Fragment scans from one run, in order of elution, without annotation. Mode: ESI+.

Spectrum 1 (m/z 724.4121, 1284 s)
MZ	Height
147.9993	51
184.0731	999
223.1651	60
281.7144	75
293.1238	57
307.3064	64
330.9389	54
333.1569	52
346.3004	53
346.3313	53
370.3582	57
370.8139	54
378.7630	59
386.8533	59
402.8309	50
439.6605	54
489.2651	55
525.1623	298
566.1711	58
581.2316	92
637.2941	80
669.6075	67
703.3103	61

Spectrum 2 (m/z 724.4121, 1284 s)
MZ	Height
329.3634	674
330.1687	367
356.3347	819
441.9390	222
453.2667	350
539.3879	187
541.4295	465
599.5814	369
625.4006	249
667.4519	999
678.4506	803
688.5420	838
698.3282	460
701.3911	397
709.1123	724
720.7974	566

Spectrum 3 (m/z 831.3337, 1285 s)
MZ	Height
314.1718	733
437.6785	999
585.2686	641
660.2582	733
692.2738	798
744.5328	612
749.4196	500
753.2943	955
760.6233	604
799.3004	697
816.3887	342
824.3092	961
825.3939	444

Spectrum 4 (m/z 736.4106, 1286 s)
MZ	Height
189.9995	47
437.2241	45
519.4287	88
548.1104	52
580.0156	100
583.6272	70
587.3348	68
600.3613	57
646.0125	49
656.3899	95
658.0918	84
663.1410	249
664.4181	139
676.3682	61
680.2375	119
681.2874	612
692.4331	115
698.1514	212
700.3132	232
701.7968	55
706.3400	201
709.1890	113
718.5983	40
719.3488	999
720.2418	106

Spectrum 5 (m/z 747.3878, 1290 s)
MZ	Height
183.9557	408
282.0248	318
318.9779	206
408.8759	183
412.8503	114
463.4619	251
464.2971	608
487.4084	321
488.1057	649
582.2538	193
652.3572	312
660.4771	999
662.2709	370
684.5940	650
686.9558	536
704.4285	410
717.3308	625
718.6411	824
725.2719	421
735.2704	409
736.2968	508

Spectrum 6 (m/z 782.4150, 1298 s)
MZ	Height
384.7535	119
482.0570	73
518.1362	121
547.2875	146
599.4345	114
637.2491	93
662.5111	75
678.1165	91
681.1324	240
682.0782	118
694.2496	212
696.3391	139
699.5051	103
700.3096	81
710.3013	181
711.3136	104
719.2301	112
723.5337	999
724.3748	186
738.1356	340
739.3235	58
745.0474	161
748.0875	143
760.3317	129
765.1779	126
766.0284	112
773.2272	241
778.3029	115

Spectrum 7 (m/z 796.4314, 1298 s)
MZ	Height
160.9149	181
184.0731	999
700.2310	66

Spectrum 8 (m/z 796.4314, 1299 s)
MZ	Height
180.0963	166
390.9332	66
478.6911	72
574.9271	76
578.3143	303
645.3140	96
656.3184	439
683.8311	309
693.4276	82
699.2804	102
709.3601	471
716.3091	102
736.3346	999
737.7097	687
739.4910	210
747.3856	65
757.1019	152
766.9907	500
770.2524	229
772.2961	251
779.1870	171
781.2716	250
786.3834	101
787.0505	498
791.0018	83

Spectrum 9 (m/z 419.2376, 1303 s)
MZ	Height
193.1551	150
221.1744	155
297.1138	999
323.1979	43
363.3032	44
373.1183	58
401.2672	116

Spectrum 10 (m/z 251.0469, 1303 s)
MZ	Height
91.1219	359
115.1484	525
116.9856	209
123.0906	353
145.1422	115
149.1805	191
151.1836	278
173.1484	999
174.9325	437
181.0468	391
208.0324	292
209.2154	256
215.1124	410

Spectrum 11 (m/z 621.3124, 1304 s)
MZ	Height
353.1501	658
509.1808	62
565.2377	999

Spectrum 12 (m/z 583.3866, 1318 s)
MZ	Height
219.1742	996
337.0234	110
338.0271	142
339.0283	150
393.0861	93
394.0892	230
395.0913	245
470.1207	88
471.1234	188
526.1832	227
527.1860	999

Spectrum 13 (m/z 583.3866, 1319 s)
MZ	Height
219.1255	802
526.2243	223
527.2207	999
528.2511	70
565.2345	49

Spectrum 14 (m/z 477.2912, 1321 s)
MZ	Height
123.0889	58
241.1097	56
271.0364	115
281.1286	60
324.7729	67
341.3461	201
347.2800	70
357.2807	286
373.1680	287
379.1713	65
394.8217	97
403.3857	89
417.1208	270
419.2516	115
421.2336	259
431.4316	65
432.5317	98
433.3576	175
434.1990	201
441.2933	181
449.4956	58
450.3519	75
452.5440	77
455.5567	92
458.4098	73
459.4380	999
460.2951	881
468.7266	278

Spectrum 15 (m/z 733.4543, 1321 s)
MZ	Height
135.0806	669
149.0965	45
184.0732	999
185.0771	95
191.1429	687
269.1531	47
482.2294	49
548.2386	54
604.3015	48

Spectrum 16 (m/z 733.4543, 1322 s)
MZ	Height
183.9859	999
345.3332	55
440.9336	64
449.2925	68
519.3826	63
547.3137	66
549.4843	51
573.4874	87
584.3488	74
603.7733	96
604.3792	731
617.2778	53
646.7739	104
647.9199	201
651.5624	98
670.3660	53
673.4534	119
674.4755	228
676.6134	121
677.5203	124
683.9282	171
687.4775	81
698.2875	135
701.4150	128
705.7560	63
714.7469	203
715.4771	553
716.5493	109

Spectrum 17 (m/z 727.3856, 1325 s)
MZ	Height
176.2043	73
183.0595	66
184.0735	999
185.0768	126
185.2067	71
219.1744	142
251.0311	74
251.2688	55
251.2804	56
263.1536	110
342.1949	72
367.2773	92
369.1819	155
443.2058	72
450.9818	63
483.5438	74
543.4921	227
554.4588	83
613.2643	314
623.0356	72
669.3300	489
671.0137	77
674.2114	78
689.2328	81
700.2212	212

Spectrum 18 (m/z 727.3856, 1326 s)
MZ	Height
445.4020	68
471.2361	68
532.2615	74
599.5078	52
606.8855	72
607.5477	49
628.7272	176
629.6896	124
642.1056	116
652.1376	65
653.5110	56
665.4188	48
667.4816	999
668.5237	325
669.3203	847
682.6705	97
685.3326	131
690.8577	91
693.6044	40
696.9888	99
699.7596	149
700.4341	202
709.4023	596
710.2339	78

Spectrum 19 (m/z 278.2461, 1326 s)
MZ	Height
198.1484	87
200.9860	72
201.0462	269
219.0569	119
229.2013	76
278.2463	999

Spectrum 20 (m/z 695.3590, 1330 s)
MZ	Height
184.0773	176
278.2995	99
294.8348	115
335.1530	135
357.1510	261
379.1789	108
405.2355	103
511.5638	118
554.4620	99
560.5852	100
575.2659	177
580.1453	118
597.4617	265
609.6366	128
610.4778	710
613.4380	104
622.2226	88
632.3032	99
633.5935	86
635.4090	999
637.4030	237
640.3369	87
651.3388	145
652.4496	251
663.0884	233
673.2769	127
677.6774	487
678.6812	157

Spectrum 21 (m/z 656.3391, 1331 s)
MZ	Height
311.3184	44
315.3087	43
417.3467	40
515.4475	71
526.5850	57
571.1760	59
597.3785	289
598.4476	114
600.2604	68
604.1402	46
612.3445	59
613.4908	130
620.4377	58
621.3635	86
638.3392	884
639.3674	999
640.1898	51

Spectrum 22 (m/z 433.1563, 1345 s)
MZ	Height
98.9844	999
208.9532	281
210.9501	347
244.9974	58
320.9194	77
321.0289	41
322.9164	54
377.0924	147
433.1539	339

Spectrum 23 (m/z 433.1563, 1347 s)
MZ	Height
210.8642	56
318.9658	61
320.8660	403
322.8691	367
377.0095	999
415.3365	75

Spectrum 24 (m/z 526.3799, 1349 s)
MZ	Height
183.9833	117
184.9954	47
327.2106	43
465.2686	76
469.1573	48
470.1144	246
508.3618	999
509.3638	129

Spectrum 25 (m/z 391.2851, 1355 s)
MZ	Height
148.9803	653
167.0646	171
195.1700	131
251.0942	528
261.0520	252
279.0712	999
373.2809	114

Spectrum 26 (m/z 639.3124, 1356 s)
MZ	Height
393.0869	42
394.0897	83
395.0918	75
526.1832	150
527.1860	341
582.2455	215
583.2484	999
639.3113	145

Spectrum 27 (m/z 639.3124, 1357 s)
MZ	Height
582.2112	215
583.2936	999

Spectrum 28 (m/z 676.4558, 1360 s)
MZ	Height
184.0105	999
534.3206	40
564.3233	74
616.3494	54
619.2322	133
620.2498	523
634.2076	48
657.6099	48
658.4028	76

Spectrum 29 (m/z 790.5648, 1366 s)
MZ	Height
591.4283	96
605.5881	999
731.4681	329
732.5394	48
747.4014	53
754.5536	52
772.5117	142
773.5566	163

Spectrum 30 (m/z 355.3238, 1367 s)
MZ	Height
103.1126	110
109.0799	463
127.0855	371
175.0996	50
176.1684	90
239.1682	60
243.0851	51
251.1339	47
255.1396	247
261.1027	41
266.9844	482
268.3257	77
271.3120	63
281.2227	79
289.2292	69
295.1946	839
299.1505	70
305.3482	40
309.3266	53
311.3663	47
319.1481	132
325.0767	42
327.0763	92
337.2220	999
338.3303	170

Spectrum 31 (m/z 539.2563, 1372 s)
MZ	Height
159.0384	397
174.9655	117
231.0320	307
253.0522	151
483.1954	999

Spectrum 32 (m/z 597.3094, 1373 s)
MZ	Height
163.1805	150
222.0505	115
255.1601	205
280.1006	136
311.2023	97
329.3011	102
341.1302	347
378.2587	154
379.1334	242
387.1133	266
413.1701	171
423.3464	95
425.0282	94
437.3789	104
473.4225	410
474.5585	200
508.3693	168
512.1288	227
512.8539	102
515.0281	137
537.1581	219
538.1780	109
541.3407	163
549.3591	232
552.8534	94
555.2056	122
579.1755	999
580.4493	600

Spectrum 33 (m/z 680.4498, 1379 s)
MZ	Height
184.0519	591
424.3456	35
492.3633	67
505.2916	31
506.3841	73
620.5173	58
622.3708	33
624.4806	26
634.3563	27
636.3455	51
662.3158	87
663.4649	36
680.4557	999

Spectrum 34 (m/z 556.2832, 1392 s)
MZ	Height
167.1689	48
201.0628	445
223.1975	231
246.1915	81
269.0905	51
283.2444	105
297.1672	82
311.2520	999
325.1181	120
362.1510	45
371.2250	112
381.3014	212
399.9512	49
415.4291	103
458.2742	48
483.2986	45
496.3255	88
497.3822	50
498.4189	87
512.8946	56
520.1008	75
521.2004	51
528.0333	46
538.2446	513
539.3600	977
547.2974	109
547.9951	124

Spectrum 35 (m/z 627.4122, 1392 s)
MZ	Height
108.9000	62
171.0310	62
194.1130	63
219.1742	999
226.7452	58
338.2520	52
348.8755	190
351.1022	70
353.0454	130
366.8832	104
374.8517	76
384.2577	64
450.9777	771
508.3937	60
555.6385	73

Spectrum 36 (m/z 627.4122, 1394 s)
MZ	Height
203.2272	82
211.9994	75
325.2043	65
341.2655	999
341.9921	120
345.9619	74
353.0850	63
359.0117	93
365.1269	81
383.0024	100
397.3092	106
470.0181	61
483.4505	65
484.2832	98
540.9080	117
542.3730	164
555.2392	83
557.2239	66
567.3822	132
569.2144	139
571.1749	150
577.8696	77
584.8762	189
597.2855	95
605.2750	113
609.3745	444
610.2005	197
611.0295	171

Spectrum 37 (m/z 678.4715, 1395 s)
MZ	Height
183.9896	999
558.1003	47
580.2846	80
620.1836	52
660.2879	98
661.4877	159

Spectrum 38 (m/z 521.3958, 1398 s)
MZ	Height
166.9681	90
181.0522	86
193.0666	114
205.1203	100
207.0474	241
269.0616	98
283.2673	75
295.1269	149
297.1759	97
309.0969	237
313.2198	262
323.1689	109
327.1850	529
395.2201	90
399.3436	193
401.2653	189
433.2877	76
436.2693	124
443.2150	224
459.7099	64
461.3029	283
462.2520	112
463.3132	94
475.4200	72
478.1184	74
485.2981	66
503.3059	999
504.3639	550

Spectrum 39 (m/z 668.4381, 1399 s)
MZ	Height
184.1235	275
262.0444	195
308.2036	171
329.2444	178
369.1997	179
377.0167	180
399.3475	213
490.1951	180
517.4615	233
522.3401	261
524.5164	237
545.4419	273
548.4573	213
583.0532	495
594.4144	230
608.3721	218
610.3704	503
613.3633	375
621.7070	175
624.4785	200
625.4341	196
626.0763	312
627.0304	174
632.9534	180
641.1028	176
650.5292	999
651.4066	595
659.5363	335

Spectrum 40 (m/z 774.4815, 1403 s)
MZ	Height
183.9598	999
565.4197	43
589.5061	49
676.6388	88
689.5574	46
715.6724	68
743.1622	45
756.4241	311
757.4564	83
765.5480	45

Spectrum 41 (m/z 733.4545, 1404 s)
MZ	Height
135.0806	240
151.0753	274
184.0732	999
185.0769	100
189.1279	48
191.1429	659
548.2399	156

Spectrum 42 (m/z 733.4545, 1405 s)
MZ	Height
183.9761	999
185.0363	99
468.4825	85
477.3033	212
479.1114	140
483.4257	73
547.4879	158
548.2166	357
580.9536	73
592.6677	130
601.4338	92
604.3187	493
613.8683	83
635.4246	138
644.6674	83
660.4283	120
673.3054	203
674.3198	91
675.4031	149
677.3914	188
688.4000	77
690.3079	87
697.4987	135
698.4238	105
714.4900	195
715.3568	359
716.3516	214
731.8644	131

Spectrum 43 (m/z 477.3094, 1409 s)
MZ	Height
174.1154	82
179.1501	53
221.1067	70
235.1865	61
293.2319	49
301.1837	68
324.3953	149
335.0679	45
405.3280	64
413.4291	89
414.3296	51
415.3651	63
417.3336	124
418.2878	149
419.2117	255
421.2756	98
422.3146	49
427.4293	51
431.5109	92
435.2331	553
436.1117	92
441.2971	182
445.0087	57
447.4324	75
449.3585	72
450.3249	45
459.2293	999
460.3421	777

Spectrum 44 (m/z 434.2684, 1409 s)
MZ	Height
120.9821	99
137.0011	370
138.9930	124
162.0089	905
163.0041	246
178.0276	999
179.0353	516

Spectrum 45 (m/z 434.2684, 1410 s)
MZ	Height
136.9403	135
161.9394	305
177.9571	999
178.9792	101
320.8709	74
322.8850	114
324.8526	57

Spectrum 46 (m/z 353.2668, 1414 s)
MZ	Height
108.9977	87
134.9699	94
145.0617	142
151.0389	135
159.1160	81
182.0987	64
204.0132	84
231.2817	115
242.8068	176
245.2602	196
249.1302	131
252.1294	80
253.2644	90
265.2500	284
268.8637	86
279.2386	211
293.1160	149
294.9672	256
308.3596	132
309.1770	310
310.1454	125
311.9739	152
317.2524	265
318.3417	83
325.1622	83
335.2769	999
336.1511	220
343.8827	192

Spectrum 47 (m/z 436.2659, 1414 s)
MZ	Height
122.9803	100
138.9991	371
140.9909	123
164.0069	971
165.0021	266
178.0276	43
180.0257	999
181.0335	524
183.0418	58
229.0024	91

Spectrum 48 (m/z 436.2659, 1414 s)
MZ	Height
138.9712	154
163.9577	297
178.9718	69
179.9244	999
181.0435	87
228.9487	220
229.9411	107
322.9970	69
325.0127	91
377.2944	41
380.1589	195
394.2142	74
418.3447	83
419.3760	74

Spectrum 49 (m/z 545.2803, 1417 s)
MZ	Height
435.1310	999
458.3113	51
485.2418	73
486.4095	69
489.1941	122
513.4244	62
527.3491	335
528.0720	142
528.8637	63

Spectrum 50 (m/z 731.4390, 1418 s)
MZ	Height
184.0182	260
432.1625	135
475.2238	182
477.3963	158
478.3846	135
492.5561	146
503.4318	144
504.6870	121
515.3188	152
516.2106	116
547.5338	129
548.6115	151
581.2322	188
588.5757	184
589.3068	146
599.7009	199
611.5941	141
670.6367	297
671.6154	385
672.5919	223
675.3158	252
688.6251	106
689.3148	118
690.3397	111
701.3060	175
709.3855	147
712.7574	397
713.7689	999

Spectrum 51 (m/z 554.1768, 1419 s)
MZ	Height
255.1473	55
295.1486	218
296.1170	527
297.1375	284
298.0641	61
493.6868	46
509.7730	43
518.2192	68
519.3615	82
535.4496	479
536.4445	558
537.4699	999

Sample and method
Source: Homo sapiens
Instrument: LTQ Orbitrap Velos
Preparation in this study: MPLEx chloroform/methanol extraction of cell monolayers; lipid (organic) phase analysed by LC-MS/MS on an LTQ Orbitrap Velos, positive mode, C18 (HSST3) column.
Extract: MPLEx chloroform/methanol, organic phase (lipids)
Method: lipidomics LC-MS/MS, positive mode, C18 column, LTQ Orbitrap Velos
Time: 0 h
Strain: Calu-3
Material: cultured lung cells, lipid extract
Treatment: mock infection
Study: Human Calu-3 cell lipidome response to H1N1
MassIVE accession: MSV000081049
